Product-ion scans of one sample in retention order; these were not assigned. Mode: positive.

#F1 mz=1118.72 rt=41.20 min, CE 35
{"mz_values": [325.21, 681.49, 861.41, 918.62, 962.61, 1001.48, 1008.72, 1091.81, 1118.91],
 "intensity_values": [21, 80, 60, 100, 37, 51, 23, 26, 69]}

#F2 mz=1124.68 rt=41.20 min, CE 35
{"mz_values": [864.58, 994.62, 995.60, 1037.73, 1038.64, 1065.62, 1066.60, 1096.73, 1105.64, 1106.71],
 "intensity_values": [2, 4, 7, 2, 3, 42, 100, 4, 9, 22]}

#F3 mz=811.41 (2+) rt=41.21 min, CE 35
{"mz_values": [665.80, 666.48, 680.11, 680.96, 722.69, 728.03, 736.34, 737.02, 788.28, 788.96, 793.65, 994.30, 1065.49, 1066.59, 1164.53, 1165.56, 1166.51, 1222.55],
 "intensity_values": [6, 11, 64, 16, 14, 11, 44, 100, 27, 7, 11, 5, 9, 7, 17, 17, 6, 8]}

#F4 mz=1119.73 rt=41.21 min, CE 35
{"mz_values": [371.17, 521.59, 554.94, 588.37, 753.84, 777.27, 841.42, 876.87, 948.63, 957.53, 985.61, 990.63, 992.64, 994.97, 1091.73, 1101.17],
 "intensity_values": [20, 11, 34, 7, 14, 13, 34, 24, 23, 15, 17, 71, 33, 23, 100, 45]}

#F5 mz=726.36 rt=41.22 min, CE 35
{"mz_values": [220.14, 265.30, 292.04, 350.89, 420.80, 556.02, 558.23, 566.64, 608.24, 609.33, 613.30, 658.12, 666.23, 685.48, 690.37, 703.61, 707.32, 708.47],
 "intensity_values": [7, 6, 7, 23, 8, 11, 10, 7, 100, 67, 7, 6, 22, 18, 11, 6, 18, 35]}

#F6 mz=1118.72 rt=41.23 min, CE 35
{"mz_values": [616.26, 666.91, 914.53, 1034.72, 1075.85, 1090.88, 1091.91, 1100.25],
 "intensity_values": [45, 52, 100, 13, 28, 63, 58, 8]}

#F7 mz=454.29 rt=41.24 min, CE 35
{"mz_values": [313.32, 393.19, 436.14],
 "intensity_values": [83, 7, 100]}

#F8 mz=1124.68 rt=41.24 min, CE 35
{"mz_values": [863.48, 864.49, 994.59, 995.66, 1037.72, 1038.62, 1065.68, 1066.66, 1095.54, 1096.60, 1105.65, 1106.60],
 "intensity_values": [2, 2, 5, 8, 3, 4, 79, 100, 3, 4, 17, 23]}

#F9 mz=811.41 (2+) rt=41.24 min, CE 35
{"mz_values": [665.82, 666.45, 680.09, 680.99, 722.69, 728.08, 736.61, 737.53, 788.11, 789.01, 793.23, 794.14, 1065.49, 1066.53, 1164.53, 1165.55, 1221.56, 1222.61],
 "intensity_values": [6, 7, 47, 8, 10, 4, 100, 14, 18, 5, 6, 5, 7, 4, 17, 11, 6, 5]}

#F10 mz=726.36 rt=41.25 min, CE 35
{"mz_values": [225.96, 381.58, 417.39, 469.03, 501.31, 516.74, 572.15, 586.54, 595.58, 597.29, 608.27, 609.46, 629.37, 665.28, 671.59, 685.56, 707.47, 708.35],
 "intensity_values": [3, 5, 4, 3, 15, 10, 4, 11, 9, 3, 23, 100, 5, 6, 5, 3, 6, 7]}

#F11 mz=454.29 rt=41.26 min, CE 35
{"mz_values": [313.26, 393.12, 436.16],
 "intensity_values": [83, 7, 100]}

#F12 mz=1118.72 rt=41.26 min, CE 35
{"mz_values": [485.48, 537.20, 647.53, 688.60, 839.33, 990.38, 1089.68, 1090.85, 1101.56],
 "intensity_values": [20, 31, 18, 28, 66, 82, 56, 100, 48]}

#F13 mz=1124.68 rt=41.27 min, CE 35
{"mz_values": [994.70, 995.69, 1037.65, 1038.65, 1065.72, 1066.65, 1095.56, 1096.62, 1105.79, 1106.80],
 "intensity_values": [7, 6, 2, 4, 76, 100, 2, 4, 19, 23]}

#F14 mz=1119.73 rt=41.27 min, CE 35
{"mz_values": [505.53, 753.52, 874.21, 893.49, 909.48, 972.58, 1061.70, 1075.73, 1091.57, 1101.17],
 "intensity_values": [12, 22, 16, 8, 9, 50, 44, 100, 65, 21]}

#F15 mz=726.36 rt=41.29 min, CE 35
{"mz_values": [341.43, 347.45, 370.81, 399.47, 400.15, 469.29, 524.94, 552.51, 598.12, 608.25, 609.26, 626.94, 648.17, 666.14, 682.28, 685.35, 696.80, 707.94],
 "intensity_values": [4, 7, 4, 24, 15, 16, 6, 8, 11, 90, 100, 4, 4, 4, 5, 15, 13, 8]}

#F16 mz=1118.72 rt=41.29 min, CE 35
{"mz_values": [546.62, 602.57, 621.32, 746.93, 781.67, 789.00, 795.45, 819.73, 837.17, 909.52, 971.48, 1075.85, 1091.81, 1100.87],
 "intensity_values": [33, 88, 100, 57, 91, 78, 63, 24, 35, 20, 12, 76, 69, 50]}

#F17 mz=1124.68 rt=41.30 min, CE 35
{"mz_values": [994.72, 995.70, 1037.64, 1038.63, 1062.75, 1065.66, 1066.62, 1095.62, 1096.77, 1105.61, 1106.66],
 "intensity_values": [5, 6, 3, 3, 2, 58, 100, 2, 3, 14, 25]}

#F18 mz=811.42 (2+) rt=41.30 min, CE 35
{"mz_values": [665.82, 666.52, 679.94, 680.57, 722.80, 727.83, 736.74, 737.49, 788.29, 788.96, 793.75, 801.73, 1065.52, 1066.50, 1164.64, 1165.62, 1166.53, 1222.63],
 "intensity_values": [6, 11, 25, 34, 11, 5, 100, 18, 13, 7, 5, 5, 5, 5, 11, 13, 5, 6]}

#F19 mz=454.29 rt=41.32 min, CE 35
{"mz_values": [282.37, 313.35, 393.18, 436.11],
 "intensity_values": [3, 84, 5, 100]}

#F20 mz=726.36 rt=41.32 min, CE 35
{"mz_values": [265.08, 300.11, 374.13, 374.99, 383.12, 406.33, 472.08, 507.91, 527.04, 544.48, 558.15, 608.44, 609.17, 667.48, 685.21, 699.11, 702.30, 703.23],
 "intensity_values": [3, 3, 5, 4, 6, 3, 10, 3, 5, 5, 3, 39, 100, 4, 3, 5, 7, 9]}

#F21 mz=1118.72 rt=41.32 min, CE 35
{"mz_values": [609.29, 615.27, 909.39, 1033.72, 1043.60, 1091.58, 1100.82],
 "intensity_values": [21, 100, 68, 85, 31, 64, 23]}

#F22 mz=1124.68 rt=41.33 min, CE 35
{"mz_values": [863.63, 994.56, 995.65, 1037.60, 1038.71, 1065.64, 1066.60, 1095.60, 1096.67, 1105.68, 1106.74],
 "intensity_values": [2, 7, 6, 4, 3, 100, 93, 4, 3, 22, 21]}

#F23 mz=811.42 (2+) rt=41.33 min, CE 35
{"mz_values": [666.14, 679.85, 680.49, 722.68, 723.52, 728.08, 736.61, 737.49, 787.87, 788.49, 793.17, 801.91, 1065.48, 1066.51, 1164.58, 1165.52, 1221.60, 1222.49],
 "intensity_values": [12, 26, 32, 12, 4, 6, 100, 17, 7, 13, 7, 5, 7, 6, 14, 11, 6, 4]}

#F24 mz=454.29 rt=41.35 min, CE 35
{"mz_values": [313.30, 393.18, 436.22],
 "intensity_values": [85, 7, 100]}

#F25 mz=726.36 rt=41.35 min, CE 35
{"mz_values": [220.05, 222.24, 350.96, 390.32, 413.02, 446.43, 469.59, 546.33, 562.71, 574.61, 587.21, 608.42, 609.43, 658.60, 684.92, 685.67, 708.48, 726.09],
 "intensity_values": [9, 8, 9, 10, 10, 7, 10, 18, 9, 26, 15, 53, 100, 18, 30, 10, 16, 15]}

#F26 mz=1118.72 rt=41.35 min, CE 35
{"mz_values": [501.39, 609.51, 956.59, 1021.61, 1083.78],
 "intensity_values": [28, 100, 25, 22, 47]}

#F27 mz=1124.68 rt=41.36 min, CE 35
{"mz_values": [863.52, 864.57, 898.54, 994.54, 995.55, 1037.66, 1038.62, 1065.67, 1066.63, 1095.71, 1096.72, 1105.65, 1106.65],
 "intensity_values": [2, 3, 2, 7, 8, 3, 4, 89, 100, 2, 4, 18, 29]}

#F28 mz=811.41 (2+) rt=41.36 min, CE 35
{"mz_values": [665.83, 666.60, 680.11, 681.02, 722.34, 722.98, 727.66, 736.60, 737.45, 788.13, 793.18, 794.04, 801.79, 1065.48, 1164.60, 1165.60, 1221.50, 1222.58],
 "intensity_values": [8, 7, 44, 8, 6, 9, 5, 100, 17, 17, 5, 4, 6, 7, 12, 10, 5, 5]}

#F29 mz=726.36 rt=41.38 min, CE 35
{"mz_values": [425.26, 469.36, 472.89, 503.61, 550.70, 608.30, 609.36, 636.57, 642.22, 651.12, 671.21, 679.04, 680.01, 686.59, 695.51, 702.88, 708.41, 710.07],
 "intensity_values": [5, 5, 7, 8, 6, 85, 100, 7, 32, 6, 6, 7, 5, 9, 5, 6, 26, 6]}

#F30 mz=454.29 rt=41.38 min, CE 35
{"mz_values": [282.38, 313.30, 393.10, 436.15],
 "intensity_values": [3, 90, 6, 100]}

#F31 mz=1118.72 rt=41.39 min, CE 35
{"mz_values": [479.55, 581.61, 761.62, 1077.00, 1091.29, 1101.06],
 "intensity_values": [32, 23, 69, 31, 100, 77]}

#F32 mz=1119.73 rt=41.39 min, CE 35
{"mz_values": [500.79, 614.65, 722.39, 737.41, 762.89, 799.36, 810.67, 916.37, 976.28, 990.18, 1012.56, 1034.62, 1084.80, 1091.29, 1092.12, 1101.71],
 "intensity_values": [65, 69, 100, 18, 41, 53, 75, 25, 31, 70, 97, 69, 75, 33, 68, 26]}

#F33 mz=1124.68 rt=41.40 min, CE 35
{"mz_values": [994.63, 995.58, 1037.60, 1038.59, 1065.63, 1066.63, 1095.52, 1096.73, 1105.63, 1106.63],
 "intensity_values": [5, 6, 2, 4, 67, 100, 2, 3, 15, 24]}

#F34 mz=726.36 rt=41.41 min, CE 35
{"mz_values": [285.92, 319.97, 413.22, 417.53, 463.38, 495.50, 565.77, 600.38, 607.48, 608.31, 609.25, 609.95, 612.52, 613.47, 627.42, 685.01, 689.79, 709.27],
 "intensity_values": [5, 9, 13, 10, 4, 6, 8, 7, 5, 51, 100, 19, 6, 8, 5, 5, 12, 5]}

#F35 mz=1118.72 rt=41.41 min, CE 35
{"mz_values": [604.41, 681.58, 765.28, 833.56, 1060.03, 1061.56],
 "intensity_values": [31, 57, 44, 100, 47, 48]}

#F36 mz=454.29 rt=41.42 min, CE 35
{"mz_values": [282.40, 313.39, 393.23, 436.13],
 "intensity_values": [2, 91, 6, 100]}

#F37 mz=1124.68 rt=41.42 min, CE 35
{"mz_values": [863.43, 994.56, 995.64, 1037.72, 1038.69, 1062.83, 1065.67, 1066.58, 1095.63, 1096.64, 1105.67, 1106.68],
 "intensity_values": [2, 7, 6, 3, 3, 2, 100, 98, 4, 4, 24, 24]}

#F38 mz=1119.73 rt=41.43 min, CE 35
{"mz_values": [445.70, 671.38, 809.45, 897.14, 910.45, 963.95, 1004.93, 1006.43, 1009.63, 1074.72, 1089.40, 1091.72, 1101.42],
 "intensity_values": [69, 18, 44, 100, 61, 42, 74, 67, 62, 52, 46, 33, 20]}

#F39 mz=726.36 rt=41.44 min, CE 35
{"mz_values": [369.39, 400.31, 452.45, 458.19, 469.25, 512.79, 563.03, 568.22, 597.66, 608.38, 609.39, 612.56, 667.10, 685.20, 685.82, 707.46, 708.10, 710.03],
 "intensity_values": [11, 17, 8, 13, 18, 9, 7, 12, 9, 100, 86, 22, 12, 18, 12, 38, 6, 6]}

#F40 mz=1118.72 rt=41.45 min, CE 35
{"mz_values": [487.69, 761.58, 906.47, 918.75, 920.36, 930.82, 962.97, 1078.64],
 "intensity_values": [13, 14, 9, 39, 15, 21, 16, 100]}

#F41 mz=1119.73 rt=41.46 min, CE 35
{"mz_values": [602.27, 730.83, 736.35, 744.05, 811.30, 823.95, 875.61, 980.46, 1008.60, 1061.91, 1075.82, 1081.55, 1102.78],
 "intensity_values": [48, 19, 35, 24, 100, 11, 8, 92, 11, 44, 20, 55, 12]}

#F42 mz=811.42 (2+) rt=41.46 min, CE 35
{"mz_values": [666.15, 680.11, 680.97, 722.37, 723.03, 728.13, 736.63, 737.46, 788.28, 789.04, 793.17, 801.86, 1065.49, 1066.51, 1164.53, 1165.53, 1221.64, 1222.63],
 "intensity_values": [11, 42, 13, 5, 11, 4, 100, 16, 20, 4, 6, 4, 5, 6, 13, 12, 6, 5]}

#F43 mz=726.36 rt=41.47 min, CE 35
{"mz_values": [354.12, 361.71, 366.27, 445.25, 471.31, 500.78, 563.12, 582.76, 588.55, 589.47, 608.27, 609.37, 627.63, 628.68, 673.03, 707.31, 708.45, 716.52],
 "intensity_values": [14, 9, 8, 9, 10, 12, 16, 13, 9, 11, 81, 100, 23, 20, 10, 28, 38, 8]}

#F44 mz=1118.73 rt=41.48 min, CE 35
{"mz_values": [342.13, 417.31, 484.78, 666.31, 725.01, 984.74, 1000.89, 1005.58, 1063.29, 1091.89, 1100.92],
 "intensity_values": [11, 6, 24, 11, 6, 23, 20, 50, 9, 8, 100]}

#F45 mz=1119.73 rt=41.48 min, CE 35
{"mz_values": [396.35, 456.33, 652.22, 682.40, 753.51, 777.56, 863.00, 877.88, 912.64, 920.44, 931.49, 962.65, 990.56, 1008.61, 1047.94, 1091.49, 1092.57, 1101.76],
 "intensity_values": [51, 8, 9, 19, 16, 8, 17, 14, 36, 52, 22, 18, 23, 59, 41, 100, 24, 55]}

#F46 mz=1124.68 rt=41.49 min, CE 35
{"mz_values": [863.44, 994.65, 995.62, 1037.69, 1038.60, 1065.68, 1066.65, 1095.57, 1096.64, 1105.65, 1106.66],
 "intensity_values": [3, 7, 6, 4, 3, 100, 93, 4, 4, 23, 24]}

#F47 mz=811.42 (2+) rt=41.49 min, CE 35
{"mz_values": [666.19, 680.21, 681.00, 722.73, 728.09, 736.71, 737.45, 788.25, 788.92, 793.15, 793.98, 801.84, 1065.48, 1066.55, 1164.66, 1165.64, 1166.63, 1222.59],
 "intensity_values": [12, 62, 10, 16, 6, 100, 26, 23, 5, 6, 6, 6, 5, 8, 14, 12, 5, 8]}

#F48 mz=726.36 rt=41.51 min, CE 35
{"mz_values": [284.98, 371.29, 393.35, 431.67, 458.25, 513.38, 564.22, 570.31, 605.95, 608.30, 609.27, 612.40, 666.14, 666.89, 668.59, 682.50, 707.91, 708.59],
 "intensity_values": [5, 3, 3, 6, 5, 3, 3, 4, 7, 100, 79, 6, 3, 5, 7, 4, 7, 14]}

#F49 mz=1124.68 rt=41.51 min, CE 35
{"mz_values": [994.69, 995.57, 1038.62, 1065.64, 1066.61, 1096.72, 1105.65, 1106.62],
 "intensity_values": [3, 5, 3, 43, 100, 4, 9, 24]}

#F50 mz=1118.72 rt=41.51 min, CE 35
{"mz_values": [612.47, 620.38, 666.43, 681.71, 876.51, 910.79, 913.96, 985.89, 1008.25, 1008.88, 1012.52, 1075.58, 1092.05],
 "intensity_values": [38, 39, 14, 80, 31, 28, 100, 43, 22, 26, 16, 14, 22]}

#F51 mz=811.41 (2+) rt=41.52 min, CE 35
{"mz_values": [665.78, 666.50, 680.11, 680.98, 722.40, 723.11, 736.61, 737.44, 788.10, 793.19, 794.17, 801.71, 1065.46, 1066.51, 1164.57, 1165.56, 1221.59, 1222.54],
 "intensity_values": [7, 7, 47, 8, 7, 9, 100, 17, 19, 6, 5, 5, 7, 5, 16, 11, 7, 5]}

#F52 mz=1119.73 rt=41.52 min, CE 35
{"mz_values": [455.05, 737.33, 754.61, 790.72, 794.17, 796.78, 810.34, 859.49, 876.97, 910.59, 918.42, 939.36, 962.38, 1000.17, 1009.00, 1047.27, 1050.99, 1089.58],
 "intensity_values": [22, 7, 19, 9, 14, 5, 47, 14, 23, 30, 40, 23, 100, 10, 14, 20, 15, 33]}

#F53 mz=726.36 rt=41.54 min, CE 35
{"mz_values": [241.21, 296.18, 349.24, 434.51, 466.56, 513.10, 529.10, 559.46, 564.31, 608.25, 609.22, 627.23, 646.46, 652.06, 661.60, 672.88, 685.37, 708.63],
 "intensity_values": [7, 5, 3, 4, 9, 4, 3, 3, 9, 36, 100, 3, 5, 3, 2, 3, 16, 14]}

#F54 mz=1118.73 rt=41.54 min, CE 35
{"mz_values": [704.46, 914.07, 1061.62, 1089.06, 1091.71],
 "intensity_values": [52, 100, 13, 47, 61]}

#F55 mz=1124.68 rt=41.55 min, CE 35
{"mz_values": [863.60, 994.53, 995.58, 1037.63, 1038.69, 1062.68, 1065.65, 1066.60, 1095.65, 1096.70, 1105.64, 1106.62],
 "intensity_values": [2, 7, 6, 4, 3, 2, 100, 100, 3, 5, 23, 26]}

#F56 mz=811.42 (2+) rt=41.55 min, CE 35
{"mz_values": [666.05, 666.96, 680.09, 681.01, 722.66, 727.78, 736.66, 737.45, 788.23, 789.04, 793.61, 801.65, 1065.46, 1066.50, 1164.56, 1165.59, 1221.52, 1222.59],
 "intensity_values": [12, 4, 47, 10, 15, 5, 100, 20, 21, 5, 8, 5, 6, 4, 13, 14, 7, 4]}

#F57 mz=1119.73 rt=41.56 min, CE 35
{"mz_values": [666.84, 727.44, 763.73, 764.56, 778.70, 780.57, 835.69, 850.41, 876.39, 962.60, 1009.54, 1033.79, 1051.10, 1091.61, 1093.01],
 "intensity_values": [43, 52, 15, 50, 55, 43, 32, 24, 11, 80, 44, 100, 44, 56, 71]}

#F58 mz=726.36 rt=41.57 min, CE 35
{"mz_values": [458.26, 474.22, 506.09, 516.35, 574.70, 608.19, 609.27, 613.44, 616.67, 680.26, 685.64, 689.42, 690.41, 695.45, 703.07, 707.28, 708.59, 710.10],
 "intensity_values": [15, 10, 10, 11, 19, 67, 100, 7, 6, 8, 16, 14, 13, 6, 9, 13, 22, 8]}

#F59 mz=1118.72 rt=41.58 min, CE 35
{"mz_values": [663.45, 682.34, 741.91, 863.59, 874.40, 895.38, 909.14, 1005.53, 1043.90, 1106.35],
 "intensity_values": [97, 43, 19, 32, 49, 46, 15, 11, 48, 100]}

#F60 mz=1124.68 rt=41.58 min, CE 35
{"mz_values": [863.50, 994.54, 995.58, 1037.58, 1038.64, 1065.65, 1066.60, 1095.68, 1096.77, 1105.71, 1106.66],
 "intensity_values": [2, 7, 7, 3, 4, 93, 100, 4, 3, 22, 26]}

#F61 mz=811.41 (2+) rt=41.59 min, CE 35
{"mz_values": [666.22, 680.14, 680.95, 722.66, 728.28, 736.66, 737.38, 788.13, 788.98, 793.19, 794.07, 801.92, 1065.52, 1066.43, 1164.49, 1165.52, 1221.55, 1222.53],
 "intensity_values": [11, 44, 13, 13, 5, 100, 19, 18, 5, 7, 8, 4, 6, 5, 12, 16, 6, 6]}

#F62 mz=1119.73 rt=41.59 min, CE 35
{"mz_values": [584.31, 667.84, 746.00, 759.44, 763.24, 779.63, 799.54, 811.35, 833.49, 895.49, 902.08, 940.76, 962.64, 1008.96, 1075.87, 1091.43, 1102.01],
 "intensity_values": [8, 47, 32, 68, 35, 27, 44, 92, 14, 36, 18, 44, 6, 100, 13, 13, 8]}

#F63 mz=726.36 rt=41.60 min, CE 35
{"mz_values": [279.36, 343.33, 364.97, 397.22, 502.43, 511.02, 525.57, 562.89, 597.06, 607.44, 608.48, 609.38, 613.36, 623.78, 627.08, 651.37, 707.64, 708.39],
 "intensity_values": [10, 6, 5, 10, 11, 8, 6, 4, 8, 11, 31, 100, 5, 8, 7, 7, 13, 20]}

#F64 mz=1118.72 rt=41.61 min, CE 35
{"mz_values": [619.42, 663.41, 729.32, 781.68, 1034.43, 1059.38, 1082.66, 1091.41],
 "intensity_values": [14, 8, 9, 17, 7, 13, 8, 100]}

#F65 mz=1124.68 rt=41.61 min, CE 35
{"mz_values": [863.52, 864.57, 898.51, 994.52, 995.61, 1037.64, 1038.68, 1065.62, 1066.63, 1095.64, 1096.66, 1105.68, 1106.65],
 "intensity_values": [2, 2, 2, 9, 6, 4, 5, 100, 99, 3, 3, 22, 23]}

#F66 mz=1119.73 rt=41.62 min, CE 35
{"mz_values": [738.75, 780.74, 836.68, 847.19, 871.70, 878.11, 962.72, 1005.90, 1008.75, 1048.76, 1075.83, 1091.79, 1092.92],
 "intensity_values": [39, 32, 31, 17, 31, 14, 31, 18, 33, 43, 100, 43, 17]}

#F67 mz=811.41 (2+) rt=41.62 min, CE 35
{"mz_values": [666.08, 679.87, 680.48, 681.38, 722.68, 727.99, 736.67, 737.48, 787.68, 788.49, 793.33, 801.72, 1065.51, 1066.48, 1164.55, 1165.40, 1221.56, 1222.59],
 "intensity_values": [13, 19, 39, 4, 11, 4, 100, 28, 6, 15, 10, 6, 5, 6, 10, 13, 6, 6]}

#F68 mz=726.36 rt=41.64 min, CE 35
{"mz_values": [232.20, 307.45, 312.14, 383.04, 483.91, 528.43, 550.46, 570.33, 580.51, 608.33, 609.45, 610.54, 613.23, 625.68, 671.46, 685.72, 688.91, 708.85],
 "intensity_values": [7, 6, 5, 6, 5, 5, 6, 6, 4, 61, 100, 5, 5, 6, 8, 21, 13, 5]}

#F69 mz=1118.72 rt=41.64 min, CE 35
{"mz_values": [711.15, 733.34, 894.59, 918.48, 922.42, 939.71, 998.95, 1005.51, 1020.65, 1072.79],
 "intensity_values": [16, 25, 31, 100, 17, 45, 37, 45, 50, 65]}

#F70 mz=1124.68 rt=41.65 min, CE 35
{"mz_values": [864.42, 994.66, 995.70, 1037.58, 1038.62, 1065.64, 1066.62, 1096.56, 1105.81, 1106.70],
 "intensity_values": [3, 4, 6, 2, 4, 44, 100, 4, 12, 23]}

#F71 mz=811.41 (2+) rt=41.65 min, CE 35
{"mz_values": [666.06, 680.11, 681.01, 722.76, 728.02, 736.27, 736.88, 737.54, 788.23, 793.11, 793.78, 801.73, 1065.49, 1066.61, 1164.55, 1165.58, 1166.61, 1222.64],
 "intensity_values": [20, 62, 18, 21, 12, 44, 100, 24, 23, 11, 7, 6, 9, 6, 17, 17, 8, 9]}

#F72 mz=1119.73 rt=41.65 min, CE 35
{"mz_values": [340.34, 350.94, 511.25, 528.08, 639.85, 654.63, 753.51, 799.66, 819.47, 877.60, 878.80, 920.58, 985.67, 1006.55, 1008.39, 1061.76, 1091.72, 1101.56],
 "intensity_values": [39, 43, 72, 52, 61, 28, 75, 45, 86, 26, 24, 77, 88, 60, 43, 100, 54, 28]}

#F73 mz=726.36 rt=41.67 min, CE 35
{"mz_values": [352.31, 473.29, 474.60, 476.99, 484.49, 514.17, 564.41, 606.85, 607.47, 608.25, 609.27, 627.63, 636.35, 655.42, 669.49, 694.73, 707.44, 708.59],
 "intensity_values": [5, 8, 6, 5, 10, 6, 8, 6, 6, 41, 100, 10, 6, 8, 9, 6, 12, 8]}

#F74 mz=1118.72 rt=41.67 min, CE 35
{"mz_values": [550.04, 592.23, 735.47, 749.27, 910.32, 1059.95, 1072.19, 1090.95],
 "intensity_values": [80, 20, 69, 100, 76, 92, 66, 98]}
